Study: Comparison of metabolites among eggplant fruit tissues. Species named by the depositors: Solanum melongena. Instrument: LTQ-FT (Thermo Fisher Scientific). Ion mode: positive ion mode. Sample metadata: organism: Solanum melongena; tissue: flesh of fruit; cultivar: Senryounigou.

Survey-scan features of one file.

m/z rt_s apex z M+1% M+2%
540.960 2535 9.1e2 - - -
379.026 2535 8.7e2 - - -
610.234 2535 6.9e2 - - -
520.405 2535 6.5e2 - - -
833.544 2535 4.8e2 - - -
1039.673 2538 2.7e3 1 66 -
260.175 2538 1.5e3 - - -
1118.850 2538 1.3e3 - - -
498.283 2538 1.1e3 - - -
551.833 2538 8.9e2 - - -
685.513 2538 7.1e2 - - -
810.851 2538 6.7e2 - - -
260.171 2540 2.7e3 2 28 -
260.158 2540 1.3e3 - - -
1142.660 2540 1.2e3 - - -
521.381 2540 9.9e2 - - -
260.173 2540 8.8e2 - - -
260.176 2540 8.0e2 - - -
707.521 2540 7.0e2 - - -
520.296 2543 1.7e3 - - -
520.376 2543 1.5e3 - - -
249.206 2543 1.3e3 - - -
810.894 2543 1.1e3 - - -
811.379 2543 1.0e3 - - -
712.500 2543 1.0e3 - - -
378.006 2543 8.0e2 - - -
573.488 2545 2.3e3 - - -
260.160 2545 1.5e3 - - -
521.306 2545 1.2e3 - - -
260.667 2545 1.2e3 - - -
687.488 2545 1.2e3 - - -
260.162 2545 8.1e2 - - -
685.498 2547 1.3e3 - - -
1132.659 2547 8.9e2 - - -
551.853 2550 2.2e3 - - -
1119.816 2550 1.5e3 - - -
625.408 2550 1.4e3 - - -
1133.790 2550 1.3e3 - - -
1118.553 2550 9.9e2 - - -
609.243 2550 9.2e2 - - -
702.525 2550 8.0e2 - - -
811.920 2552 1.3e3 - - -
236.176 2552 6.3e2 - - -
117.590 2552 6.0e2 - - -
559.353 2554 1.2e3 - - -
376.053 2554 8.5e2 - - -
609.319 2554 5.8e2 - - -
1118.630 2557 1.2e3 - - -
810.895 2557 9.0e2 - - -
117.589 2557 8.9e2 - - -
1125.714 2557 8.5e2 - - -
378.002 2557 6.3e2 - - -
683.464 2560 2.5e3 - - -
1102.539 2560 9.2e2 - - -
724.458 2560 7.8e2 - - -
376.010 2560 6.6e2 - - -
379.046 2560 6.6e2 - - -
763.532 2562 9.2e2 - - -
379.030 2562 7.7e2 - - -
295.227 2565 2.5e3 - - -
1140.743 2565 1.1e3 - - -
1119.603 2565 9.5e2 - - -
686.453 2565 8.7e2 - - -
708.452 2565 8.5e2 - - -
724.422 2565 7.7e2 - - -
728.523 2568 1.2e3 - - -
1123.761 2568 1.1e3 - - -
1123.820 2568 6.1e2 - - -
685.419 2568 5.9e2 - - -
736.476 2571 2.3e3 - - -
574.492 2573 1.5e3 - - -
726.499 2573 1.2e3 - - -
1133.709 2573 1.1e3 - - -
810.350 2573 7.3e2 - - -
540.594 2573 6.6e2 3 102 -
1139.699 2576 1.8e3 - - -
687.496 2579 1.6e3 - - -
304.639 2579 1.1e3 - - -
1135.750 2579 1.0e3 - - -
850.544 2579 9.2e2 1 84 -
611.289 2579 7.5e2 - - -
1141.709 2579 6.9e2 - - -
1119.867 2579 5.9e2 - - -
724.440 2579 4.9e2 - - -
1132.709 2582 1.8e3 - - -
810.395 2582 1.1e3 - - -
1103.757 2582 7.5e2 - - -
236.185 2584 2.2e3 - - -
559.342 2584 9.1e2 - - -
117.589 2584 6.5e2 - - -
541.282 2587 1.7e3 - - -
1123.775 2587 1.1e3 - - -
737.460 2587 1.1e3 - - -
189.015 2587 8.2e2 - - -
724.468 2587 8.1e2 - - -
376.051 2587 5.1e2 - - -
595.472 2590 1.7e3 - - -
737.518 2590 9.2e2 - - -
1123.592 2593 1.2e3 - - -
725.466 2593 8.1e2 - - -
707.506 2593 7.2e2 - - -
740.489 2593 6.5e2 - - -
810.828 2593 6.2e2 - - -
736.530 2595 2.7e3 1 42 -
376.032 2595 1.8e3 - - -
1132.658 2595 1.2e3 - - -
736.417 2595 1.1e3 - - -
1119.631 2595 9.8e2 - - -
756.515 2595 8.4e2 - - -
1134.713 2595 8.2e2 - - -
745.470 2595 6.7e2 - - -
378.016 2598 1.9e3 - - -
368.242 2598 1.2e3 - - -
700.490 2598 1.1e3 - - -
1102.834 2598 8.4e2 - - -
188.018 2598 7.7e2 - - -
736.456 2601 2.1e3 - - -
1102.539 2601 9.5e2 - - -
775.454 2601 8.0e2 - - -
736.426 2601 7.2e2 - - -
381.036 2603 1.7e3 - - -
1104.707 2603 1.3e3 - - -
378.051 2603 9.6e2 - - -
833.473 2603 8.7e2 - - -
377.995 2603 7.0e2 - - -
654.510 2606 1.8e3 - - -
613.446 2606 1.4e3 - - -
1119.649 2606 1.4e3 - - -
1102.618 2606 1.3e3 - - -
1121.731 2606 1.2e3 - - -
555.274 2606 1.1e3 - - -
955.530 2606 9.4e2 - - -
377.031 2606 6.5e2 - - -
338.342 2609 2.7e3 - - -
613.471 2609 2.4e3 - - -
615.490 2609 2.1e3 - - -
954.557 2609 1.6e3 1 74 -
1119.857 2609 9.4e2 - - -
573.259 2609 9.4e2 - - -
738.510 2609 8.3e2 - - -
379.030 2609 7.9e2 - - -
737.421 2609 6.8e2 - - -
1101.641 2611 1.7e3 - - -
775.560 2611 1.4e3 1 60 -
306.735 2611 1.2e3 - - -
573.319 2611 1.0e3 - - -
555.314 2611 9.6e2 - - -
306.739 2611 8.8e2 - - -
573.326 2611 8.1e2 - - -
775.496 2614 1.7e3 1 47 -
609.267 2614 1.5e3 - - -
590.331 2614 1.5e3 - - -
757.526 2614 1.5e3 - - -
736.549 2614 1.2e3 - - -
1102.582 2614 1.1e3 - - -
776.582 2614 7.6e2 - - -
376.019 2617 1.9e3 - - -
573.281 2617 1.2e3 - - -
306.742 2617 1.0e3 - - -
382.029 2617 9.9e2 - - -
1103.757 2617 7.3e2 - - -
235.177 2619 2.3e3 - - -
556.296 2619 2.2e3 - - -
954.636 2619 2.0e3 - - -
609.413 2619 1.6e3 - - -
613.432 2619 1.4e3 - - -
555.305 2619 9.7e2 - - -
1101.830 2619 9.5e2 - - -
614.474 2619 9.4e2 - - -
236.179 2619 7.0e2 - - -
379.046 2619 4.8e2 - - -
954.495 2622 1.4e3 1 63 -
614.500 2622 1.3e3 - - -
1102.790 2622 1.3e3 - - -
954.528 2622 1.3e3 - - -
611.286 2622 1.1e3 - - -
1118.852 2622 1.0e3 - - -
614.449 2622 7.9e2 - - -
613.522 2622 7.9e2 - - -
775.578 2625 1.5e3 - - -
777.543 2625 1.4e3 - - -
954.676 2625 1.3e3 - - -
737.517 2625 1.3e3 - - -
775.518 2625 1.2e3 1 56 -
775.476 2625 6.5e2 - - -
1102.752 2627 1.6e3 - - -
1119.782 2627 1.5e3 - - -
308.001 2627 1.1e3 - - -
188.017 2627 9.5e2 - - -
117.589 2627 8.4e2 - - -
811.378 2627 7.8e2 - - -
378.015 2630 1.8e3 - - -
304.641 2630 1.1e3 - - -
1124.596 2630 9.9e2 - - -
707.490 2630 8.9e2 - - -
708.488 2630 8.2e2 - - -
610.310 2630 7.6e2 - - -
1101.578 2633 1.4e3 - - -
737.460 2633 8.3e2 - - -
1118.772 2635 2.4e3 - - -
737.476 2635 9.6e2 - - -
1118.600 2635 8.7e2 - - -
707.445 2635 7.7e2 - - -
1119.555 2635 4.7e2 - - -
551.341 2638 1.2e3 - - -
379.043 2638 8.5e2 - - -
724.469 2638 5.3e2 - - -
683.434 2638 5.1e2 - - -
376.019 2641 1.7e3 - - -
1118.648 2641 1.5e3 - - -
1147.759 2641 1.2e3 - - -
559.343 2641 7.4e2 - - -
266.232 2641 7.2e2 - - -
781.559 2641 7.0e2 - - -
740.493 2641 6.9e2 - - -
736.437 2641 6.6e2 - - -
561.820 2641 5.8e2 - - -
378.016 2643 1.7e3 - - -
810.392 2643 8.7e2 - - -
338.326 2643 7.7e2 - - -
1132.567 2646 9.1e2 - - -
1134.791 2646 7.1e2 - - -
338.334 2649 1.2e3 - - -
1133.663 2649 9.1e2 - - -
724.529 2649 7.1e2 - - -
707.499 2649 6.7e2 - - -
1101.826 2651 1.3e3 - - -
540.592 2651 9.2e2 - - -
1103.754 2651 8.7e2 - - -
380.013 2651 7.8e2 - - -
810.327 2651 7.5e2 - - -
684.468 2651 6.5e2 - - -
1123.593 2654 1.3e3 - - -
1124.818 2654 7.6e2 - - -
376.053 2654 6.4e2 - - -
506.325 2657 1.7e3 - - -
1140.703 2657 1.2e3 - - -
724.515 2657 5.0e2 - - -
737.462 2659 1.0e3 - - -
685.499 2659 1.0e3 - - -
724.457 2659 6.8e2 - - -
810.853 2659 6.0e2 - - -
574.492 2662 1.0e3 - - -
745.524 2662 9.2e2 - - -
745.468 2662 6.2e2 - - -
1140.575 2665 9.2e2 - - -
377.031 2665 6.6e2 - - -
188.018 2665 5.5e2 - - -
338.346 2667 1.5e3 - - -
391.286 2667 1.5e3 - - -
1119.653 2667 7.0e2 - - -
687.496 2673 1.7e3 - - -
1124.765 2673 1.1e3 - - -
338.335 2673 1.0e3 - - -
763.531 2673 9.4e2 - - -
1134.711 2673 7.4e2 - - -
737.517 2673 7.1e2 - - -
724.422 2673 6.9e2 - - -
378.052 2673 5.5e2 - - -
391.275 2673 4.9e2 - - -
1118.466 2673 4.3e2 - - -
780.554 2675 1.8e3 - - -
728.523 2675 1.4e3 - - -
117.589 2675 8.1e2 - - -
726.498 2675 7.8e2 - - -
745.540 2675 6.8e2 - - -
1132.574 2675 6.0e2 - - -
376.019 2678 1.7e3 - - -
708.435 2678 8.8e2 - - -
784.585 2678 7.2e2 - - -
1132.610 2678 6.2e2 - - -
1123.473 2678 5.2e2 - - -
611.288 2681 7.6e2 - - -
685.499 2681 6.3e2 - - -
736.465 2681 6.2e2 - - -
308.001 2684 1.0e3 - - -
810.350 2684 6.1e2 - - -
378.016 2686 1.9e3 - - -
1101.643 2686 1.3e3 - - -
1125.595 2686 7.1e2 - - -
702.473 2686 6.3e2 - - -
188.013 2686 5.9e2 - - -
743.471 2689 6.7e2 - - -
708.503 2689 5.4e2 - - -
235.166 2689 4.2e2 - - -
780.568 2692 4.4e2 - - -
1125.714 2695 1.4e3 - - -
609.243 2695 7.5e2 - - -
810.829 2695 7.1e2 - - -
1124.823 2695 6.9e2 - - -
724.439 2695 6.7e2 - - -
702.526 2695 6.5e2 - - -
744.460 2695 5.7e2 - - -
1119.696 2697 2.3e3 - - -
1118.646 2697 1.3e3 - - -
834.522 2697 1.2e3 - - -
559.353 2697 9.0e2 - - -
569.827 2697 6.8e2 - - -
1103.756 2697 6.7e2 - - -
811.920 2700 1.3e3 - - -
1121.733 2700 1.2e3 - - -
743.508 2700 9.8e2 - - -
610.260 2700 8.8e2 - - -
685.418 2700 6.9e2 - - -
699.510 2700 6.6e2 - - -
1125.519 2706 4.5e2 - - -
1132.708 2709 1.7e3 - - -
685.435 2709 6.5e2 - - -
1103.632 2709 5.6e2 - - -
573.465 2709 4.9e2 - - -
1123.593 2711 1.4e3 - - -
686.453 2711 6.3e2 - - -
745.525 2714 9.3e2 - - -
309.998 2714 8.2e2 - - -
469.354 2717 2.0e3 - - -
1118.777 2717 1.6e3 - - -
810.962 2717 1.1e3 - - -
726.499 2717 9.2e2 - - -
550.829 2717 5.7e2 - - -
708.504 2717 5.2e2 - - -
559.344 2720 8.2e2 - - -
1118.849 2720 7.4e2 - - -
607.265 2720 6.6e2 - - -
810.348 2720 6.3e2 - - -
540.947 2723 2.8e3 - - -
1133.792 2723 1.0e3 - - -
1132.615 2723 7.3e2 - - -
744.511 2723 6.7e2 - - -
236.179 2723 6.7e2 - - -
376.012 2723 5.7e2 - - -
378.038 2726 2.2e3 - - -
609.268 2726 1.6e3 - - -
1119.604 2726 6.2e2 - - -
700.501 2726 6.2e2 - - -
740.459 2728 8.9e2 - - -
610.298 2728 7.6e2 - - -
1125.605 2728 5.2e2 - - -
700.490 2731 1.1e3 - - -
266.233 2731 8.3e2 - - -
693.451 2731 8.1e2 - - -
743.414 2731 3.6e2 - - -
1139.480 2734 6.3e2 - - -
189.014 2734 5.7e2 - - -
378.016 2737 2.0e3 - - -
1140.702 2737 1.4e3 - - -
724.458 2740 4.4e2 - - -
1124.599 2743 1.3e3 - - -
1125.743 2743 8.7e2 - - -
377.045 2743 7.9e2 - - -
380.027 2743 7.1e2 - - -
1123.780 2745 1.4e3 1 81 -
574.492 2745 7.8e2 - - -
1119.648 2745 6.8e2 - - -
610.308 2745 6.3e2 - - -
1118.777 2748 1.8e3 - - -
376.019 2748 1.6e3 - - -
1102.644 2748 9.1e2 - - -
743.525 2748 7.9e2 1 73 -
745.540 2748 7.4e2 - - -
810.893 2748 6.0e2 - - -
1124.709 2751 2.8e3 - - -
541.282 2751 1.6e3 - - -
743.449 2751 1.0e3 - - -
1147.757 2751 8.5e2 - - -
379.030 2751 7.0e2 - - -
702.475 2751 5.9e2 - - -
1141.707 2754 7.8e2 - - -
236.184 2757 2.1e3 - - -
609.230 2757 8.9e2 - - -
235.169 2757 6.5e2 - - -
379.044 2757 6.1e2 - - -
811.391 2757 5.2e2 - - -
745.486 2759 7.8e2 - - -
405.197 2759 7.1e2 - - -
745.457 2759 4.9e2 - - -
377.041 2762 1.9e3 - - -
1133.661 2762 8.3e2 - - -
378.016 2765 1.7e3 - - -
611.287 2765 1.2e3 - - -
810.875 2765 1.2e3 - - -
707.482 2765 8.4e2 - - -
1119.601 2765 5.5e2 - - -
724.457 2765 4.9e2 - - -
1139.699 2768 1.7e3 - - -
1102.617 2768 1.1e3 - - -
117.589 2768 7.3e2 - - -
744.512 2768 7.2e2 - - -
284.295 2771 1.8e3 - - -
1146.755 2771 1.1e3 - - -
188.017 2771 9.6e2 - - -
1140.570 2773 1.1e3 - - -
561.820 2773 1.1e3 - - -
1133.623 2773 7.1e2 - - -
189.015 2773 6.3e2 - - -
1118.551 2773 6.2e2 - - -
559.343 2773 4.4e2 - - -
1102.582 2776 1.0e3 - - -
379.032 2776 7.4e2 - - -
810.962 2776 6.3e2 - - -
1133.710 2779 1.6e3 - - -
